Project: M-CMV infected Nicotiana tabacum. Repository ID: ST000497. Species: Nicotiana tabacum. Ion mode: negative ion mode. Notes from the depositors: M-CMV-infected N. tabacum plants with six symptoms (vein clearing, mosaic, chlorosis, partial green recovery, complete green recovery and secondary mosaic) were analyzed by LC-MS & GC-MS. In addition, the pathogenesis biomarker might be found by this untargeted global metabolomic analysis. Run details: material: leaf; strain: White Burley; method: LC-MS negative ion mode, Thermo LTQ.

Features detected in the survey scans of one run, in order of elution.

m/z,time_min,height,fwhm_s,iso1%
305.1,1.49,1.0e4,4,17
353.0,1.49,2.5e3,2,24
576.2,1.49,2.5e3,2,-
249.3,1.49,2.1e3,3,-
314.4,1.49,1.1e3,3,-
305.2,1.49,3.6e3,3,-
193.0,1.50,3.4e3,13,-
321.1,1.50,3.1e3,2,-
293.2,1.50,2.5e3,3,-
279.1,1.50,1.6e3,2,-
242.3,1.50,1.5e3,3,-
369.2,1.50,1.1e3,3,-
346.9,1.51,3.8e3,1,-
307.2,1.51,3.5e3,2,-
188.0,1.51,3.0e3,2,-
323.2,1.51,1.3e3,4,-
345.2,1.51,1.2e3,3,-
384.9,1.51,1.1e3,3,-
245.1,1.52,3.8e3,2,-
383.1,1.52,1.3e3,2,-
228.1,1.52,1.1e3,3,-
194.0,1.52,9.9e2,6,-
309.2,1.53,1.1e3,4,-
355.2,1.53,1.1e3,4,-
257.2,1.53,7.1e3,2,-
267.1,1.53,4.2e3,2,22
367.2,1.54,1.5e3,2,-
501.3,1.55,9.8e3,1,-
250.1,1.55,3.6e3,2,-
172.1,1.55,3.0e3,2,-
343.1,1.55,1.8e3,2,-
222.2,1.55,1.6e3,6,-
261.2,1.55,1.1e3,4,-
348.1,1.56,1.3e3,2,-
215.1,1.56,1.3e3,3,-
499.2,1.56,1.3e3,2,-
508.4,1.56,1.0e3,2,40
359.1,1.56,1.0e3,3,-
369.0,1.56,5.0e3,2,23
570.9,1.56,3.4e3,3,-
